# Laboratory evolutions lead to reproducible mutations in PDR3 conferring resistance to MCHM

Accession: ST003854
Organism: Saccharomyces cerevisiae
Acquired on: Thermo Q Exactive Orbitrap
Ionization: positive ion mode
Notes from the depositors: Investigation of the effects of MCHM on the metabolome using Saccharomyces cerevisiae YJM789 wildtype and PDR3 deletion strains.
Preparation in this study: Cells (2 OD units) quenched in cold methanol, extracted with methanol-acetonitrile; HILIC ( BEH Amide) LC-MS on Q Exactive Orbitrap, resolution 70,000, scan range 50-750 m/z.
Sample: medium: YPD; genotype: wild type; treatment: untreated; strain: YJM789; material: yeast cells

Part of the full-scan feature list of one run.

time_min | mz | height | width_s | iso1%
0.08 | 492.317 | 7.9e4 | 6 | -
0.09 | 100.087 | 7.6e4 | 6 | -
0.10 | 334.338 | 6.4e4 | 6 | -
0.12 | 330.191 | 5.4e4 | 5 | -
0.14 | 274.171 | 6.7e4 | 7 | -
0.18 | 296.243 | 1.5e6 | 2 | -
0.18 | 210.170 | 1.4e6 | 2 | -
0.18 | 228.196 | 1.1e6 | 4 | -
0.18 | 338.342 | 9.3e5 | 5 | -
0.18 | 310.223 | 3.1e5 | 6 | -
0.18 | 83.064 | 1.6e5 | 10 | -
0.20 | 415.212 | 1.7e6 | 3 | 28
0.20 | 305.136 | 1.5e6 | 3 | -
0.20 | 437.194 | 8.2e5 | 3 | -
0.20 | 453.168 | 6.9e5 | 4 | -
0.20 | 542.354 | 5.5e5 | 4 | -
0.20 | 137.108 | 5.4e5 | 4 | -
0.20 | 326.254 | 4.6e5 | 3 | -
0.20 | 384.296 | 4.0e5 | 5 | -
0.20 | 498.328 | 3.7e5 | 3 | -
0.20 | 298.186 | 3.2e5 | 4 | -
0.20 | 89.060 | 2.0e5 | 3 | -
0.20 | 136.076 | 1.5e5 | 5 | -
0.21 | 195.113 | 1.8e6 | 2 | -
0.21 | 139.087 | 1.5e6 | 3 | -
0.21 | 197.129 | 1.3e6 | 2 | -
0.21 | 123.092 | 1.3e6 | 2 | -
0.21 | 166.087 | 1.1e6 | 3 | -
0.21 | 270.191 | 9.8e5 | 3 | -
0.21 | 240.144 | 9.7e5 | 3 | -
0.21 | 328.233 | 8.2e5 | 4 | -
0.21 | 244.191 | 6.4e5 | 5 | -
0.21 | 204.123 | 4.8e5 | 4 | -
0.21 | 167.118 | 4.6e5 | 2 | -
0.21 | 129.103 | 4.1e5 | 4 | -
0.21 | 90.056 | 3.7e5 | 14 | -
0.21 | 372.259 | 3.2e5 | 4 | -
0.21 | 120.081 | 3.0e5 | 5 | -
0.21 | 284.171 | 2.7e5 | 5 | -
0.21 | 173.202 | 2.4e5 | 6 | -
0.21 | 84.058 | 2.4e5 | 14 | -
0.21 | 514.322 | 2.3e5 | 6 | -
0.21 | 158.118 | 1.1e5 | 4 | -
0.22 | 132.102 | 1.8e6 | 4 | -
0.22 | 344.228 | 1.8e6 | 3 | -
0.22 | 215.049 | 1.8e6 | 2 | -
0.22 | 300.202 | 1.6e6 | 4 | -
0.22 | 132.066 | 1.4e6 | 4 | -
0.22 | 169.097 | 1.4e6 | 2 | -
0.22 | 245.096 | 1.3e6 | 6 | -
0.22 | 388.254 | 1.3e6 | 3 | -
0.22 | 256.176 | 1.3e6 | 5 | -
0.22 | 239.149 | 1.2e6 | 4 | -
0.22 | 112.018 | 9.9e5 | 7 | -
0.22 | 110.021 | 9.8e5 | 4 | -
0.22 | 432.281 | 8.8e5 | 3 | -
0.22 | 132.532 | 8.2e5 | 6 | -
0.22 | 125.071 | 7.1e5 | 4 | -
0.22 | 476.307 | 6.8e5 | 3 | -
0.22 | 305.157 | 6.8e5 | 5 | -
0.22 | 156.066 | 4.8e5 | 2 | -
0.22 | 161.092 | 4.8e5 | 3 | -
0.22 | 212.149 | 4.8e5 | 5 | -
0.22 | 146.118 | 4.3e5 | 4 | -
0.22 | 174.076 | 4.2e5 | 2 | -
0.22 | 349.184 | 4.0e5 | 6 | -
0.22 | 101.080 | 3.0e5 | 3 | -
0.22 | 91.006 | 2.7e5 | 4 | -
0.22 | 128.071 | 2.1e5 | 5 | -
0.22 | 134.045 | 2.0e5 | 5 | -
0.22 | 365.158 | 1.9e5 | 12 | -
0.22 | 141.102 | 1.8e5 | 3 | -
0.22 | 321.131 | 1.6e5 | 6 | -
0.22 | 133.530 | 1.4e5 | 5 | -
0.25 | 402.249 | 1.1e5 | 18 | -
0.25 | 306.264 | 9.2e4 | 6 | -
0.26 | 406.280 | 1.0e5 | 30 | -
0.26 | 476.285 | 1.0e5 | 6 | -
0.26 | 478.301 | 9.7e4 | 20 | -
0.28 | 199.108 | 8.2e5 | 5 | -
0.28 | 104.071 | 3.0e5 | 3 | -
0.28 | 188.074 | 2.4e5 | 3 | -
0.28 | 165.066 | 1.4e5 | 3 | -
0.29 | 196.108 | 1.1e6 | 3 | -
0.29 | 143.082 | 2.9e5 | 4 | -
0.29 | 137.071 | 2.0e5 | 3 | -
0.29 | 415.194 | 1.3e5 | 7 | -
0.29 | 453.210 | 1.3e5 | 9 | -
0.30 | 173.129 | 8.9e5 | 5 | -
0.30 | 205.962 | 3.8e5 | 5 | -
0.30 | 189.988 | 3.4e5 | 6 | -
0.30 | 183.113 | 2.5e5 | 4 | -
0.30 | 344.316 | 1.9e5 | 14 | -
0.30 | 242.100 | 1.8e5 | 5 | -
0.30 | 471.221 | 1.6e5 | 9 | -
0.30 | 397.220 | 1.3e5 | 12 | -
0.30 | 497.236 | 1.3e5 | 9 | -
0.30 | 397.184 | 1.2e5 | 8 | -
0.30 | 385.183 | 1.2e5 | 28 | -
0.30 | 403.194 | 1.1e5 | 6 | -
0.30 | 499.252 | 1.1e5 | 6 | -
0.30 | 288.254 | 9.2e4 | 14 | -
0.30 | 441.189 | 9.2e4 | 22 | -
0.30 | 146.093 | 8.0e4 | 6 | -
0.32 | 84.045 | 4.8e5 | 6 | -
0.32 | 211.108 | 4.0e5 | 6 | -
0.32 | 174.014 | 3.2e5 | 6 | -
0.32 | 138.078 | 2.0e5 | 12 | -
0.32 | 159.113 | 1.7e5 | 3 | -
0.32 | 201.033 | 1.6e5 | 5 | -
0.32 | 330.337 | 1.2e5 | 31 | -
0.32 | 316.130 | 1.1e5 | 3 | -
0.32 | 131.047 | 1.1e5 | 3 | -
0.32 | 112.051 | 1.0e5 | 6 | -
0.32 | 441.210 | 1.0e5 | 6 | -
0.32 | 581.258 | 9.9e4 | 9 | -
0.32 | 117.139 | 8.5e4 | 3 | -
0.33 | 144.066 | 8.9e5 | 6 | -
0.33 | 437.194 | 5.4e5 | 7 | 23
0.33 | 523.324 | 2.8e5 | 10 | -
0.33 | 550.629 | 1.3e5 | 51 | -
0.33 | 443.226 | 1.2e5 | 14 | -
0.33 | 455.226 | 1.2e5 | 8 | -
0.33 | 272.259 | 1.2e5 | 18 | -
0.33 | 253.116 | 1.1e5 | 4 | -
0.33 | 411.199 | 9.9e4 | 5 | -
0.33 | 459.221 | 9.6e4 | 6 | -
0.33 | 345.153 | 9.0e4 | 6 | -
0.33 | 246.243 | 8.2e4 | 18 | -
0.33 | 117.066 | 8.1e4 | 10 | -
0.33 | 580.391 | 7.4e4 | 6 | -
0.34 | 170.093 | 4.5e5 | 4 | -
0.34 | 102.056 | 1.8e5 | 3 | -
0.34 | 267.078 | 1.7e5 | 10 | -
0.34 | 569.382 | 1.4e5 | 6 | -
0.34 | 120.066 | 1.2e5 | 6 | -
0.34 | 366.249 | 8.2e4 | 6 | -
0.36 | 185.092 | 1.4e6 | 4 | -
0.36 | 280.137 | 1.3e6 | 3 | -
0.36 | 229.119 | 1.0e6 | 7 | -
0.36 | 162.076 | 8.4e5 | 6 | -
0.36 | 228.135 | 6.7e5 | 6 | -
0.36 | 217.119 | 5.1e5 | 7 | -
0.36 | 190.071 | 4.0e5 | 8 | -
0.36 | 239.100 | 3.7e5 | 6 | -
0.36 | 212.090 | 3.1e5 | 11 | -
0.36 | 140.068 | 2.9e5 | 14 | -
0.36 | 157.097 | 2.8e5 | 3 | -
0.36 | 133.061 | 2.7e5 | 6 | -
0.36 | 262.119 | 1.9e5 | 5 | -
0.36 | 134.081 | 1.7e5 | 9 | -
0.36 | 340.187 | 1.6e5 | 10 | -
0.36 | 215.103 | 1.4e5 | 6 | -
0.36 | 156.077 | 1.3e5 | 25 | -
0.36 | 395.168 | 1.1e5 | 16 | -
0.36 | 341.158 | 1.1e5 | 6 | -
0.36 | 381.189 | 1.1e5 | 43 | -
0.36 | 480.427 | 1.0e5 | 6 | -
0.36 | 367.173 | 9.9e4 | 6 | -
0.36 | 334.223 | 9.7e4 | 30 | -
0.36 | 450.379 | 9.3e4 | 25 | -
0.36 | 127.051 | 9.2e4 | 6 | -
0.36 | 399.199 | 9.1e4 | 6 | -
0.36 | 378.213 | 8.8e4 | 9 | -
0.36 | 526.307 | 8.2e4 | 11 | -
0.36 | 439.230 | 7.9e4 | 6 | -
0.37 | 146.060 | 1.9e6 | 5 | 9
0.37 | 190.108 | 1.8e6 | 12 | -
0.37 | 147.077 | 7.0e5 | 5 | -
0.37 | 213.087 | 3.5e5 | 6 | -
0.37 | 369.189 | 1.4e5 | 9 | -
0.37 | 200.103 | 1.4e5 | 5 | -
0.37 | 393.377 | 1.3e5 | 14 | -
0.37 | 236.096 | 1.3e5 | 4 | -
0.37 | 320.207 | 1.2e5 | 26 | -
0.37 | 383.204 | 1.2e5 | 33 | -
0.37 | 178.991 | 1.1e5 | 6 | -
0.37 | 388.269 | 1.1e5 | 30 | -
0.37 | 416.215 | 1.1e5 | 11 | -
0.37 | 358.368 | 1.0e5 | 12 | -
0.37 | 466.265 | 1.0e5 | 9 | -
0.37 | 203.103 | 9.9e4 | 6 | -
0.37 | 103.070 | 9.9e4 | 19 | -
0.37 | 388.233 | 9.6e4 | 20 | -
0.37 | 350.218 | 9.1e4 | 6 | -
0.37 | 416.265 | 8.9e4 | 14 | -
0.37 | 169.086 | 8.6e4 | 7 | -
0.37 | 374.217 | 8.3e4 | 9 | -
0.37 | 183.102 | 8.0e4 | 6 | -
0.37 | 318.228 | 6.8e4 | 4 | -
0.39 | 116.071 | 3.9e5 | 10 | -
0.39 | 277.086 | 3.9e5 | 10 | -
0.39 | 362.254 | 9.8e4 | 4 | -
0.39 | 406.353 | 9.2e4 | 30 | -
0.39 | 603.467 | 8.6e4 | 10 | -
0.40 | 97.040 | 1.6e6 | 3 | -
0.40 | 201.233 | 1.0e6 | 3 | -
0.40 | 190.993 | 1.2e5 | 14 | -
0.40 | 374.254 | 1.1e5 | 30 | -
0.40 | 453.398 | 1.0e5 | 34 | -
